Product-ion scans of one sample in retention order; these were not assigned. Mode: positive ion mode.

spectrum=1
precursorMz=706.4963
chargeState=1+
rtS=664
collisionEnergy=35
     Mass    Height
===================
 688.7597         6
 663.4612       100
 607.3976        46
 551.3346        44
 495.2713        89
 495.2289         4
 439.2079        40
 439.1726         2
 429.0932         3
 383.1448        24
 373.1034         2
 371.1054         7
 359.0314         4
 355.0731         9
 327.0817        13
 299.0650         5
 298.3270         6
 285.0132         5
 225.0448         3
 223.0654         4
 184.0752        53
 125.0008         3
  91.0578         3
  86.0968         4
$$$$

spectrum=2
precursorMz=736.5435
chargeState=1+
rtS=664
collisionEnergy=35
     Mass    Height
===================
 736.5501        46
 612.6100        15
 484.1637        17
 427.1814        17
 309.2823        46
 300.2901        15
 291.0350        17
 275.7913        17
 273.0362        16
 238.9510        15
 186.1875        16
 185.0782        23
 184.0750       100
$$$$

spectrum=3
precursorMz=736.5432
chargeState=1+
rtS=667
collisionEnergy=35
     Mass    Height
===================
 561.2548        16
 534.6482        14
 523.6442        14
 421.8511        13
 343.1305        14
 309.2818        47
 185.0782        25
 184.0752       100
  99.9834        11
  99.9780        12
  86.0566        12
$$$$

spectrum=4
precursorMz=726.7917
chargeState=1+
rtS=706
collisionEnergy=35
     Mass    Height
===================
 726.7990        38
 708.7881       100
 708.7123         3
 690.7775        18
 685.4417         4
 672.7661         4
 611.6272         2
 453.3599         3
 408.4670         3
 318.3534        13
 309.2815         3
 300.3427        45
 287.3391         3
 283.3162         7
 282.3318        23
 269.3286         3
  95.0862         2
  90.0740         3
$$$$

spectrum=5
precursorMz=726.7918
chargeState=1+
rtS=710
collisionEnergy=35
     Mass    Height
===================
 726.7991        35
 708.7883       100
 708.7144         2
 690.7776        18
 685.4424         5
 672.7665         5
 611.6296         2
 408.4681         3
 318.3535        16
 300.3427        52
 287.3394         4
 283.3158         8
 282.3319        27
 269.3284         5
 104.1253         2
 102.1097         2
  90.0742         4
  87.0906         3
$$$$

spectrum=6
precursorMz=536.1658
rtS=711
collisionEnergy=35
     Mass    Height
===================
 536.1670         6
 519.1395         8
 503.1079        31
 429.8286         2
 415.0374        18
 373.3625         3
 359.0292        12
 344.9770        18
 341.0186         4
 299.0621       100
 283.0305        10
 281.0514        38
 265.0203         3
 239.0947         5
 225.0432         7
 223.0640         5
 221.0844         7
 167.0553        20
 149.0449        27
  91.0572         7
  73.0466        13
$$$$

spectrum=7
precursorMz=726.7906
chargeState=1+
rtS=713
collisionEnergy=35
     Mass    Height
===================
 726.7992        39
 708.7884       100
 708.7131         3
 708.6785         2
 690.7774        19
 685.4445         4
 672.7664         4
 667.4938         4
 628.5405         2
 612.6337         3
 611.6312         9
 543.5000         3
 408.4686         3
 318.3535        16
 300.3427        51
 287.3389         3
 283.3160         8
 282.3320        26
 269.3286         5
 184.0752         3
 115.1131         2
 102.1099         3
  90.0742         3
  89.1064         2
  87.0907         3
$$$$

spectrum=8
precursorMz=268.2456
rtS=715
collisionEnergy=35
     Mass    Height
===================
 268.2458         4
 245.2298        18
 227.2194         8
 175.1514         3
 172.9775         8
 158.9644         3
 154.9671         4
 149.9612         4
 147.1199         4
 136.0617       100
 133.1043         4
 131.9508         6
 126.9722         4
 119.0887         6
 105.0730         9
 100.0577         4
  97.1011         4
  93.0365        29
  91.0573        38
  90.9766        13
  87.0624         6
  79.0209         7
  77.0416        35
  75.0259        29
  73.0467        25
  69.0698         3
  61.0103        11
  59.0311        28
$$$$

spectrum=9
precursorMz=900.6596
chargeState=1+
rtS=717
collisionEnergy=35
     Mass    Height
===================
 900.6593       100
 832.5815         3
 634.6095         8
 612.6276        15
 603.5353         6
 601.5196        13
 289.0393       100
 271.0284         4
 209.0727         4
 117.1279         2
 102.1089         4
 100.0721         2
$$$$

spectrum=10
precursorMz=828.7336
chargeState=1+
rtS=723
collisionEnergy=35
     Mass    Height
===================
 828.7347        26
 810.5969         6
 640.6522        13
 504.3463         4
 189.0903       100
 185.0771         2
 184.0735        23
 127.0064         7
 124.9999         2
  91.1131         7
$$$$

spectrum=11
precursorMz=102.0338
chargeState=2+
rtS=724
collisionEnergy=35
     Mass    Height
===================
 149.6366         2
 149.6279         4
 149.6188         5
 149.6097         3
  99.5312         2
  90.5258        11
  88.0231        19
  81.5205         5
  79.5194         2
  79.0178        81
  76.5151        18
  74.0600         4
  70.0125        47
  67.5098        76
  61.0477         3
  61.0396         7
  61.0283         5
  61.0072         4
  60.0637         3
  60.0443         8
  59.0729         2
  59.0603         7
  58.5045        60
  58.0651         7
  56.9647       100
  56.0494         6
$$$$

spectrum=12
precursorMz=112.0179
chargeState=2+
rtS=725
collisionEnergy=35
     Mass    Height
===================
 158.9860         3
 157.9884         7
 140.9755         3
 135.9700        14
 134.9724        26
 133.9746         3
 118.9673        17
 117.9594        38
 116.9618        62
 115.9640         5
 112.0178         3
 109.5151        10
 107.0124         7
 102.9462         4
 100.5098        12
 100.0111        38
  98.0071        40
  97.5083        24
  97.0094         4
  95.0602         4
  93.9458         5
  89.0049         5
  89.0018        20
  88.5031       100
  85.0759         4
  75.9352         7
  70.0650        14
  59.9302         3
$$$$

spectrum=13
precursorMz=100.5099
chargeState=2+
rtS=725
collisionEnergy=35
     Mass    Height
===================
 178.2884         2
  93.0366         4
  83.0239        11
  83.0126         5
  82.0650         4
  82.0287         3
  79.0210         3
  77.0416        10
  75.0260         4
  72.0681        91
  72.0443        10
  70.0651         2
  61.0103         2
  60.0443        46
  59.0603        52
  59.0491        10
  59.0311         4
  58.0525       100
  58.0287         4
  57.0446         5
  56.0494         7
  55.0542         4
  55.0416         5
  55.0178         3
$$$$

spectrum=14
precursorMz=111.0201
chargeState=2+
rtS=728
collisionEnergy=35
     Mass    Height
===================
 156.9907         7
 134.9723        16
 133.9745        37
 131.9741         9
 116.9718        45
 116.9618        38
 115.9640        93
 113.9635        30
 108.5174        22
 106.0148        14
 100.0111        30
  99.5121        30
  97.5083        20
  97.0094       100
  96.0681        10
  94.0650        16
  88.5031        72
  88.0041        43
  87.5055         9
  87.0039        12
  85.5203         9
  84.0806        11
  83.0602        24
  71.0728         8
  70.0650        62
  69.0446         9
  57.9347         9
  56.0494        10
$$$$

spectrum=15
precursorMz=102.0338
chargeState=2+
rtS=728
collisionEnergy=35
     Mass    Height
===================
 178.2828         5
  90.5259         9
  88.0231        17
  85.0283        10
  84.0807        11
  84.0443         5
  83.2279         3
  81.5205         3
  79.0178        78
  76.5151        18
  74.0964         3
  74.0600        16
  72.0805         3
  71.5215         3
  70.0125        52
  67.5098        89
  61.0477        13
  61.0395        31
  61.0283        30
  61.0070         3
  60.0637         5
  60.0443        38
  59.0729         9
  59.0603        11
  58.5045        70
  58.0651        26
  56.9647       100
  56.0494        29
$$$$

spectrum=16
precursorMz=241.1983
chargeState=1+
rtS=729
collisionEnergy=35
     Mass    Height
===================
 241.1987        40
 233.7782         2
 213.1671         6
 129.0727         3
 119.0521         3
 116.0526         5
 115.0573        10
  93.0366       100
  77.0416         3
  75.0260        65
  59.0311         3
$$$$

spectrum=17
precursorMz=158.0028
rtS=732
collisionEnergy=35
     Mass    Height
===================
 158.0028         3
 148.0185         3
 130.0079         5
 125.0024        65
 120.0235         4
 106.9918        87
 102.0130         2
  97.0074       100
  78.9969        57
  75.9353         2
  63.0020         4
  60.9863         9
$$$$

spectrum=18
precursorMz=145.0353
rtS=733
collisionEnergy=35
     Mass    Height
===================
 145.0354         5
 127.0866         2
 122.0193       100
 121.9662        39
 117.1022         5
 104.0086        10
 103.9555        10
  99.0916         4
  99.0032         8
  97.0075        28
  93.0365         9
  88.0756         4
  81.0143         2
  80.9926         4
  78.9969        18
  75.0260         7
  72.0443         2
  70.0650         3
  62.9290        27
  60.9864         9
  58.0651         3
  56.0494         2
$$$$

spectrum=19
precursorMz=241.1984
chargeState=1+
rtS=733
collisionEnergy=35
     Mass    Height
===================
 241.1988        52
 213.1674         6
 205.0598         3
 199.9967         9
 132.0588         2
 119.0523         4
 116.0525         6
 115.0573         9
  95.0856         3
  93.0366       100
  77.0416         3
  75.0260        74
  59.0311         5
$$$$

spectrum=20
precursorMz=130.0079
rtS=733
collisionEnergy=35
     Mass    Height
===================
 120.0235         4
 113.9636       100
 112.9667        19
 111.9683         7
 108.9581         5
 102.0130         2
  99.9482         3
  98.0135         2
  97.0075        31
  96.0092         5
  90.9476        15
  89.0081         3
  87.0040        99
  86.0063         5
  84.0806         4
  84.0443        18
  78.9969        15
  77.9987        29
  77.0011         2
  74.9976        10
  72.9370        17
  71.9401         5
  65.9922         3
  60.9863         4
  58.0650         2
  56.0494         4
$$$$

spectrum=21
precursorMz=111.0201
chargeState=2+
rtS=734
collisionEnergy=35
     Mass    Height
===================
 133.9746        21
 116.9719        25
 116.9619        28
 115.9640        70
 114.9637         5
 113.9636        23
 100.0111         7
  99.5122        19
  98.9613         9
  97.0095        26
  94.0287         5
  93.0447         5
  88.5031        50
  88.0042       100
  87.0040        10
  83.0603        23
  82.0525         5
  79.4978         9
  78.9988         9
  76.5151         5
  72.9370         5
  70.0651         6
  69.0698         5
  69.0447         6
  67.5098         6
  57.9347         8
  56.0494         5
  55.0542         5
$$$$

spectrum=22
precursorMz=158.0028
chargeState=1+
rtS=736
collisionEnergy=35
     Mass    Height
===================
 158.0027         3
 148.0186         6
 130.0079         6
 125.0025        80
 120.0236         9
 106.9918        52
 102.0130         3
  97.0075       100
  78.9969        35
  60.9863         5
$$$$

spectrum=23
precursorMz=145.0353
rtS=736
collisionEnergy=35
     Mass    Height
===================
 145.0353         4
 127.0866         3
 122.0192       100
 121.9662        29
 117.1022         6
 104.0086        10
 103.9555         9
 100.0756         2
  99.0916         5
  99.0032         7
  97.0075        25
  93.0366         9
  88.0757         5
  80.9925         2
  78.9969        19
  75.0260         8
  70.0650         2
  62.9290        24
  60.9864         8
  58.0651         2
$$$$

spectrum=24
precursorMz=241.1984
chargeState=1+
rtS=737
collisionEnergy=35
     Mass    Height
===================
 241.1989        60
 213.1672        10
 199.9966         6
 133.0682         3
 119.0523         5
 116.0528         4
 115.0575         9
  98.0932         3
  93.0366       100
  81.0697         3
  75.0260        86
  57.0698         2
$$$$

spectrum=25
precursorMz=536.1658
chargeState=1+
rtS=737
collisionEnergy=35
     Mass    Height
===================
 536.1637         4
 519.1392         6
 503.1081        26
 460.0822         2
 415.0371        21
 359.0284        11
 344.9770        23
 299.0621       100
 283.0300         7
 282.7763         2
 281.0510        39
 266.9976         2
 239.0953         6
 225.0429         8
 223.0636         4
 221.0845         6
 175.8402         2
 167.0553        17
 149.0449        27
  98.9264         2
  91.0571         7
  79.0859         2
  73.0466        14
$$$$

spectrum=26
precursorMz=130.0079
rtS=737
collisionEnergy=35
     Mass    Height
===================
 130.0075         3
 120.0235         5
 113.9635       100
 112.9666        11
 111.9682         7
 108.9581         4
 102.0128         2
  99.9479         3
  97.0075        31
  96.0091         4
  90.9476        16
  87.0040        94
  86.0063         6
  84.0805         3
  84.0443        20
  78.9969        15
  77.9986        30
  74.9975         7
  72.9370        17
  71.9401         3
  65.9922         3
  60.9863         5
  56.0494         4
$$$$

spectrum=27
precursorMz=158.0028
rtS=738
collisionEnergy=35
     Mass    Height
===================
 158.0029         2
 148.0188         6
 130.0080         5
 125.0026        71
 120.0237        10
 106.9920        54
  97.0076       100
  78.9970        33
  60.9864         6
$$$$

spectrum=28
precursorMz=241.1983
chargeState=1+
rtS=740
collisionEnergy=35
     Mass    Height
===================
 241.1985        45
 227.9754         3
 213.1670         9
 199.9967         5
 176.9803         2
 166.9200         2
 147.9519         2
 147.8349         3
 130.9667         2
 116.0526         5
 115.0571        12
  93.0365       100
  81.0698         3
  77.0724         2
  75.0260        78
$$$$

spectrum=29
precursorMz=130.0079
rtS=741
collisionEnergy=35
     Mass    Height
===================
 120.0235         5
 113.9635       100
 112.9666         7
 111.9682         7
 108.9582         5
  99.9479         3
  97.0074        31
  96.0091         5
  90.9475        13
  87.0040        87
  86.0062         4
  84.0806         4
  84.0443        14
  78.9969        14
  77.9986        31
  74.9975         5
  72.9370        18
  71.9402         3
  60.9863         3
  56.0494         3
$$$$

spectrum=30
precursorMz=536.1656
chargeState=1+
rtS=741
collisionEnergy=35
     Mass    Height
===================
 536.1653         3
 519.1400        10
 503.1087        25
 415.0374        21
 388.8285         2
 359.0291        10
 344.9770        22
 341.0187         4
 299.0622       100
 283.0308         7
 281.0515        34
 239.0949         8
 225.0434         6
 223.0636         6
 221.0846         6
 191.1918         2
 167.0553        18
 149.0449        25
  91.0572         6
  73.0467         8
$$$$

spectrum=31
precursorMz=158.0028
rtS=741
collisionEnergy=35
     Mass    Height
===================
 158.0027         3
 148.0187         6
 130.0079         6
 125.0024        76
 120.0235        10
 106.9918        54
  97.0074       100
  78.9969        33
  60.9863         5
$$$$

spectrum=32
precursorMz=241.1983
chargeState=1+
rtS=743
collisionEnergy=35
     Mass    Height
===================
 241.1984        40
 229.8605         2
 213.1668         4
 199.9964         3
 176.9596         3
 176.9017         2
 158.9488         2
 148.9774         2
 130.9662         9
 129.0730         3
 119.0526         3
 115.0572         8
  93.0364       100
  83.0855         2
  75.0259        62
  69.0698         2
$$$$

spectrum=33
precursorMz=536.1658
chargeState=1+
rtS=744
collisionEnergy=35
     Mass    Height
===================
 536.1661         7
 519.1395         8
 503.1081        28
 415.0370        20
 359.0286        11
 344.9767        22
 326.9672         3
 299.0620       100
 283.0300         7
 281.0513        34
 239.0950         8
 233.1172         3
 229.8467         2
 225.0433         7
 223.0637         5
 221.0844         7
 167.0552        18
 149.0447        28
  91.0571         8
  74.0693         2
  73.0466        10
  72.0721         2
$$$$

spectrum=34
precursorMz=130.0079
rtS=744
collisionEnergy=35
     Mass    Height
===================
 120.0235         5
 113.9636       100
 112.9668         6
 111.9683         7
 108.9582         6
 102.0130         2
  99.9479         4
  97.0075        30
  96.0093         5
  90.9476        18
  87.0040        95
  86.0063         5
  84.0807         4
  84.0443        18
  78.9969        15
  77.9987        29
  74.9976         4
  72.9370        18
  60.9864         4
  56.0494         3
$$$$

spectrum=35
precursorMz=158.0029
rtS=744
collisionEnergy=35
     Mass    Height
===================
 158.0028         3
 148.0187         5
 130.0079         5
 125.0025        70
 120.0236         9
 106.9919        50
 102.0129         2
  97.0075       100
  78.9969        33
  60.9864         5
$$$$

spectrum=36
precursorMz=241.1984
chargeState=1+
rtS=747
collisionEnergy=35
     Mass    Height
===================
 241.1985        50
 213.1668         8
 199.9965         7
 130.9661         4
 115.0573         7
 114.8832         2
  95.0855         3
  93.0365       100
  81.0700         3
  77.0416         3
  75.0260        84
  59.0311         2
$$$$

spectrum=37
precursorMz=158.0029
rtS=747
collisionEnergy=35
     Mass    Height
===================
 158.0028         3
 148.0186         5
 130.0078         4
 125.0025        78
 120.0235         7
 112.0755         2
 106.9918        51
  97.0075       100
  78.9969        32
  60.9863         5
$$$$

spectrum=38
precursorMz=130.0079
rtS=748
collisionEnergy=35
     Mass    Height
===================
 120.0235         5
 113.9636       100
 112.9666         4
 111.9682         6
 108.9581         5
  99.9479         4
  97.0075        29
  96.0092         6
  90.9476        15
  87.0040        92
  86.0063         5
  84.0807         3
  84.0443        14
  78.9969        14
  77.9987        28
  74.9975         3
  72.9370        17
  60.9864         4
  56.0494         2
$$$$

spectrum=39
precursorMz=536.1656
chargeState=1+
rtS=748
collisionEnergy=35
     Mass    Height
===================
 536.1661         7
 519.1392         9
 503.1081        26
 502.7906         2
 474.5406         3
 417.7370         3
 415.0371        16
 359.0291         8
 344.9769        22
 341.0179         3
 299.0620       100
 283.0309         7
 281.0513        37
 239.0953         6
 225.0429         8
 223.0638         4
 221.0852         5
 167.0551        20
 153.8074         2
 149.0448        31
  91.0572         8
  81.9113         3
  73.0466        10
$$$$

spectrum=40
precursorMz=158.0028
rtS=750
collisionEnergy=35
     Mass    Height
===================
 148.0187         3
 130.0080         3
 125.0026        64
 120.0237         8
 106.9920        45
  97.0076       100
  78.9970        31
  60.9864         5
$$$$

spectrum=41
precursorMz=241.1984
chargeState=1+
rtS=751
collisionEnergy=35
     Mass    Height
===================
 241.1985        42
 221.0295         2
 213.1668         5
 199.9965         5
 119.0518         4
 115.0571         9
 107.0521         2
  93.0364       100
  80.9999         2
  75.0259        64
$$$$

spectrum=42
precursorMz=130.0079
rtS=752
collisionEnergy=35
     Mass    Height
===================
 120.0235         5
 113.9635       100
 112.9666         3
 111.9682         5
 108.9581         5
 102.0129         2
  99.9478         3
  97.0074        32
  96.0092         6
  90.9475        15
  87.0039        92
  86.0062         6
  84.0806         4
  84.0442        17
  78.9968        16
  77.9986        25
  74.9974         2
  72.9370        17
  60.9863         4
  56.0494         4
$$$$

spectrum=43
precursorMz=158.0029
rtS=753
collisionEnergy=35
     Mass    Height
===================
 148.0185         4
 130.0078         3
 125.0025        71
 120.0236         6
 112.0756         2
 106.9919        45
  97.0075       100
  78.9969        31
  60.9864         5
$$$$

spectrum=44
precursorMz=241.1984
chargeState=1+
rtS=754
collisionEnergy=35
     Mass    Height
===================
 241.1988        44
 213.1673         9
 199.9970         5
 177.9559         3
 131.9744         2
 119.0527         2
 115.0574         9
  95.0854         2
  93.0366       100
  75.0260        74
$$$$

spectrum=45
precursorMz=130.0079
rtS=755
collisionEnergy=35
     Mass    Height
===================
 120.0235         9
 113.9635       100
 112.9666         3
 111.9682         6
 108.9580         4
  99.9479         4
  97.0074        40
  96.0092         7
  90.9475        16
  87.0039       100
  86.0062         5
  85.0760         2
  84.0806         5
  84.0442        25
  78.9968        17
  77.9986        27
  72.9370        19
  60.9863         4
  58.0651         2
  56.0493         4
$$$$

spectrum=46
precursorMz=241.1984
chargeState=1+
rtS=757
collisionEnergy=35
     Mass    Height
===================
 241.1985        45
 213.1671         7
 199.9968         2
 177.9559         4
 119.0522         4
 118.9427         2
 116.0527         3
 115.0572         8
  93.0365       100
  77.0415         2
  75.0260        68
  62.9896         3
  59.0311         3
$$$$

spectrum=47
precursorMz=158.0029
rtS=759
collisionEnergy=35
     Mass    Height
===================
 158.0029         2
 148.0186         3
 130.0078         3
 125.0026        77
 120.0237         5
 112.0756         2
 106.9919        49
  97.0075       100
  87.0440         3
  78.9970        29
  70.0650         2
  60.9864         5
$$$$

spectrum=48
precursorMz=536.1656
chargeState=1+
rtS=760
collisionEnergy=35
     Mass    Height
===================
 536.1666         5
 519.1403         9
 503.1086        26
 500.7110         3
 415.0374        20
 401.1763         2
 359.0288         7
 344.9765        17
 331.9827         2
 326.9649         4
 323.2864         2
 299.0621       100
 297.0816         3
 283.0305         7
 281.0512        40
 265.0199         3
 239.0948         5
 225.0434         4
 223.0637         6
 221.0842         7
 192.8792         2
 167.0552        22
 150.1585         2
 149.0448        28
  96.8624         2
  91.0572         9
  73.0466        10
$$$$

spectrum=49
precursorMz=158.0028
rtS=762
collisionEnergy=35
     Mass    Height
===================
 158.0029         4
 148.0186         2
 130.0077         3
 125.0024        74
 120.0236         4
 112.0755         5
 106.9918        50
  97.0074       100
  87.0440         5
  84.0807         3
  78.9969        35
  72.0442         2
  70.0650         4
  60.9863         5
  56.0495         2
$$$$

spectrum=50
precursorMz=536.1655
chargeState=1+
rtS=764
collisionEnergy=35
     Mass    Height
===================
 536.1654         7
 519.1390         9
 503.1079        28
 434.2349         2
 415.0376        19
 378.9707         2
 374.9855         2
 359.0288         9
 344.9765        20
 299.0620       100
 297.0830         3
 287.6901         3
 283.0299         8
 281.0508        15
 268.9845         2
 239.0950         9
 235.1187         2
 225.0429         5
 223.0642         5
 167.0552        23
 149.0448        19
 114.8459         2
  91.0572         6
  73.0466         8
$$$$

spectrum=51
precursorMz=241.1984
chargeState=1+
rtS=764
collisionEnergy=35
     Mass    Height
===================
 241.1988        39
 213.1675         5
 119.0523         2
 116.0526         4
 115.0574         8
 111.0473         2
  93.0366       100
  81.0699         2
  75.0260        61
  59.0312         2
$$$$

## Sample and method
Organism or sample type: Homo sapiens
MS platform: Thermo Orbitrap Fusion Lumos Tribrid
Sample: clinical group: leukemia; material: pre-infusion CD19 CAR-T cells; method: reversed-phase positive mode; sample source: CAR-T cells; outcome: Short term responders
Data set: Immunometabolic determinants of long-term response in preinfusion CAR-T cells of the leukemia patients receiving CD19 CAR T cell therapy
